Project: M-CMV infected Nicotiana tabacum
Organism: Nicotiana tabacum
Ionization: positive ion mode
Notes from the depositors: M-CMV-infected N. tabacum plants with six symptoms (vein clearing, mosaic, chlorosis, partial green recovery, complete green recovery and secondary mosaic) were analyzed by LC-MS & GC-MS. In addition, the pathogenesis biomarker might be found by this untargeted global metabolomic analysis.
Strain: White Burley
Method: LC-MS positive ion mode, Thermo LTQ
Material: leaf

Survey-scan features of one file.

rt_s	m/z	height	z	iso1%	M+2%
63	445.3	1.5e4	-	-	-
64	128.1	2.4e4	-	-	-
64	245.1	1.7e4	-	-	-
65	338.3	4.9e4	-	-	-
65	427.0	3.5e4	1	34	-
65	242.9	2.8e4	-	-	-
65	296.7	7.0e4	-	-	-
65	222.0	5.0e4	-	-	-
65	317.8	3.4e4	1	33	-
65	448.1	2.6e4	-	-	-
65	221.2	2.0e4	-	-	-
65	317.2	2.0e4	-	-	-
66	284.1	4.0e4	-	-	-
66	316.2	2.3e4	-	-	-
66	258.3	2.5e4	1	25	-
66	160.0	2.3e4	-	-	-
66	280.1	3.3e4	-	-	-
66	392.1	2.7e4	1	22	-
67	142.2	4.7e4	-	-	-
67	415.0	1.5e4	-	-	-
67	430.9	6.4e4	1	21	10
67	661.6	4.4e4	-	-	-
67	303.3	4.4e4	-	-	-
67	608.4	4.0e4	1	38	18
67	402.9	4.0e4	1	22	12
67	175.0	3.5e4	-	-	-
67	510.0	2.8e4	-	-	-
67	511.1	2.0e4	1	36	-
67	225.7	7.5e4	-	-	-
67	225.2	2.4e4	-	-	-
67	513.0	2.1e4	1	22	-
68	124.0	5.9e4	-	-	-
68	449.1	2.3e4	-	-	-
68	411.4	2.9e4	-	-	-
68	624.2	2.3e4	-	-	-
68	226.1	1.9e4	-	-	-
69	215.2	6.7e4	1	17	-
69	114.1	6.5e4	-	-	-
69	119.0	3.1e4	-	-	-
69	82.8	2.1e4	-	-	-
69	339.2	1.9e4	-	-	-
69	206.2	1.9e4	-	-	-
69	177.0	1.8e4	-	-	-
69	220.1	1.4e4	-	-	-
69	229.2	4.0e4	-	-	-
69	286.1	3.1e4	-	-	-
69	230.2	1.6e4	-	-	-
70	322.5	3.4e4	-	-	-
70	246.1	2.2e4	-	-	-
70	315.2	2.1e4	-	-	-
70	587.3	1.6e4	1	41	-
70	363.1	7.2e4	1	23	-
70	441.7	2.6e4	-	-	-
70	333.7	1.7e4	-	-	-
70	228.5	1.6e4	-	-	-
70	446.2	1.5e4	-	-	-
70	589.1	4.3e4	-	-	-
70	591.1	3.3e4	-	-	-
70	320.5	1.4e4	-	-	-
71	314.1	4.2e4	-	-	-
72	144.3	1.9e4	-	-	-
72	247.1	1.6e4	-	-	-
72	82.3	1.4e4	-	-	-
72	440.1	2.2e4	-	-	-
73	110.9	5.6e4	-	-	-
73	354.6	2.8e4	-	-	-
73	203.1	1.6e4	-	-	-
73	251.1	1.4e4	-	-	-
74	440.8	4.7e4	-	-	-
74	360.3	4.4e4	-	-	-
74	110.3	3.7e4	-	-	-
74	236.9	3.5e4	-	-	-
74	914.5	2.5e4	-	-	-
74	363.8	2.1e4	-	-	-
74	282.1	1.8e4	1	29	-
75	80.2	3.0e4	-	-	-
75	190.1	2.0e4	-	-	-
75	138.1	4.5e4	-	-	-
75	172.1	3.8e4	-	-	-
75	144.1	2.7e4	-	-	-
76	215.1	4.0e4	-	-	-
76	352.3	3.4e4	1	33	-
76	449.9	2.6e4	1	30	-
76	401.8	2.5e4	-	-	-
76	441.0	2.5e4	-	-	-
76	170.1	2.3e4	-	-	-
76	224.9	1.7e4	-	-	-
76	407.0	1.5e4	1	42	-
76	438.0	7.0e4	-	-	-
76	354.2	6.1e4	-	-	-
76	513.3	2.4e4	-	-	-
76	91.9	2.1e4	-	-	-
76	522.1	1.9e4	-	-	-
76	286.3	1.9e4	-	-	-
76	155.1	1.4e4	-	-	-
77	346.2	1.8e4	-	-	-
77	344.2	2.6e4	1	35	-
77	246.3	2.1e4	-	-	-
78	297.1	4.0e4	-	-	-
78	341.3	3.2e4	-	-	-
78	200.1	1.5e4	-	-	-
78	245.2	1.9e4	-	-	-
79	308.0	1.5e4	-	-	-
79	296.0	1.4e4	-	-	-
79	266.8	7.6e4	1	20	-
79	321.9	7.5e4	-	-	-
79	338.9	7.4e4	1	30	-
79	322.8	6.3e4	-	-	-
79	107.0	4.8e4	-	-	-
79	206.1	3.9e4	-	-	-
79	513.4	1.9e4	-	-	-
79	82.3	1.7e4	-	-	-
79	309.0	1.7e4	-	-	-
79	129.1	1.7e4	-	-	-
79	256.1	4.3e4	-	-	-
79	233.2	3.8e4	-	-	-
79	289.2	2.0e4	-	-	-
79	410.8	2.0e4	-	-	-
79	243.5	1.6e4	-	-	-
80	148.2	3.5e4	-	-	-
80	290.0	3.0e4	-	-	-
80	221.1	2.6e4	-	-	-
80	288.1	1.9e4	-	-	-
80	413.3	1.6e4	-	-	-
80	274.1	3.5e4	-	-	-
80	292.0	2.7e4	1	33	-
80	131.1	2.2e4	-	-	-
80	214.2	1.7e4	-	-	-
81	177.1	2.2e4	-	-	-
81	175.1	2.2e4	-	-	-
81	312.2	1.5e4	-	-	-
81	342.2	1.4e4	-	-	-
81	459.3	4.3e4	1	23	19
81	477.2	2.0e4	1	26	-
81	249.1	7.3e4	1	23	-
81	378.0	3.6e4	1	30	-
81	415.8	2.9e4	-	-	-
81	208.1	2.7e4	-	-	-
81	347.0	1.7e4	-	-	-
81	348.1	1.7e4	-	-	-
81	331.2	1.5e4	-	-	-
82	120.9	8.1e4	-	-	-
82	270.1	5.3e4	-	-	-
82	275.2	4.0e4	-	-	-
82	416.2	3.7e4	1	35	-
82	259.2	2.4e4	-	-	-
82	424.1	2.2e4	-	-	-
82	317.1	2.2e4	-	-	-
82	464.1	2.0e4	1	29	-
82	319.2	1.9e4	-	-	-
82	377.5	1.9e4	-	-	-
82	470.2	1.6e4	-	-	-
82	318.2	1.4e4	-	-	-
82	363.1	2.0e4	-	-	-
83	357.3	4.3e4	-	-	-
83	341.0	2.7e4	-	-	-
83	673.7	2.7e4	-	-	-
83	427.1	1.6e4	1	37	-
83	190.0	1.5e4	-	-	-
83	177.2	7.6e4	-	-	-
83	489.9	6.6e4	1	29	-
83	267.2	4.5e4	-	-	-
83	542.2	2.2e4	-	-	-
83	142.2	1.6e4	-	-	-
83	748.8	1.6e4	-	-	-
83	599.5	7.1e4	1	34	13
83	488.2	3.9e4	-	-	-
83	122.1	2.2e4	-	-	-
83	375.8	2.2e4	1	30	-
83	113.1	1.9e4	-	-	-
84	193.0	5.4e4	-	-	-
84	241.2	3.5e4	-	-	-
84	248.1	2.9e4	-	-	-
84	300.1	2.5e4	-	-	-
84	174.1	1.8e4	-	-	-
84	330.2	6.3e4	-	-	-
84	440.9	4.7e4	1	22	-
84	235.2	3.2e4	-	-	-
84	360.9	3.0e4	-	-	-
85	261.2	3.7e4	-	-	-
85	400.6	2.5e4	-	-	-
85	339.2	1.9e4	-	-	-
85	338.1	1.5e4	-	-	-
85	323.1	2.6e4	-	-	-
85	353.9	1.4e4	-	-	-
86	118.9	6.0e4	-	-	-
86	116.0	4.0e4	-	-	-
86	192.1	2.2e4	-	-	-
86	141.1	1.7e4	-	-	-
86	158.2	1.7e4	-	-	-
86	236.0	6.4e4	-	-	-
86	234.2	1.9e4	-	-	-
87	221.1	5.8e4	-	-	-
87	300.2	3.5e4	-	-	-
87	391.2	2.9e4	-	-	-
87	260.1	2.2e4	-	-	-
87	108.1	1.7e4	-	-	-
87	188.1	6.5e4	-	-	-
87	291.2	4.8e4	-	-	-
87	344.2	3.7e4	-	-	-
